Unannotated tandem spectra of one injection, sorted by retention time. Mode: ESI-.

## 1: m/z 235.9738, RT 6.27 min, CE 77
Strong [50-100%]:
59.0140,154.0579
Weak [0-10%]:
126.9120,200.1533,209.7675,228.2545

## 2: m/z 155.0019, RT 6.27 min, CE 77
Strong [50-100%]:
48.9990
Medium [10-50%]:
43.7731,44.2531,63.6330,69.0031,103.5113

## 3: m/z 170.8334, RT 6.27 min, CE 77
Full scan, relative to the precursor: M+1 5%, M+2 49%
Strong [50-100%]:
170.8336
Weak [0-10%]:
71.7566

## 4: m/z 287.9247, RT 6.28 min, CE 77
Strong [50-100%]:
251.9481
Medium [10-50%]:
154.0580,172.9032
Weak [0-10%]:
50.9048,115.9293,153.9648,181.8671,287.9283

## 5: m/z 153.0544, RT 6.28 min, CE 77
Strong [50-100%]:
47.9995
Medium [10-50%]:
46.9962
Weak [0-10%]:
59.9421,118.8561,142.0628,153.0547

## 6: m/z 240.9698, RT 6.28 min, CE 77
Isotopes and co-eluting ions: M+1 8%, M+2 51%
Strong [50-100%]:
59.0140
Medium [10-50%]:
61.9885
Weak [0-10%]:
100.9949

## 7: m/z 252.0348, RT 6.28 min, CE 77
Strong [50-100%]:
51.4430,63.7662,81.3230,154.0580

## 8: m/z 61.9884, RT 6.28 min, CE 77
Strong [50-100%]:
61.9885
Weak [0-10%]:
45.9935

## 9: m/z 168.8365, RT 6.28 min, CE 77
Strong [50-100%]:
168.8367
Weak [0-10%]:
41.9258,47.2517,56.6681

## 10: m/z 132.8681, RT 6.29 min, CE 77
Strong [50-100%]:
132.8681
Weak [0-10%]:
69.4943,70.1112

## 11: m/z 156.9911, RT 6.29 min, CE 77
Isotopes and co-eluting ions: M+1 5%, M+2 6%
Strong [50-100%]:
59.0140
Weak [0-10%]:
40.3780

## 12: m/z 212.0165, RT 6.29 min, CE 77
Strong [50-100%]:
47.9996,154.0580
Medium [10-50%]:
60.8800,75.2722,83.6141,88.1905,89.4085,120.4763,153.5580,167.2612,168.1460

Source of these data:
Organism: Escherichia coli
Mass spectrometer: Thermo Orbitrap Exploris 240
Dose: 4x MIC
Material: bacterial cell pellet
Strain: clinical isolate
Time: 0 h
Data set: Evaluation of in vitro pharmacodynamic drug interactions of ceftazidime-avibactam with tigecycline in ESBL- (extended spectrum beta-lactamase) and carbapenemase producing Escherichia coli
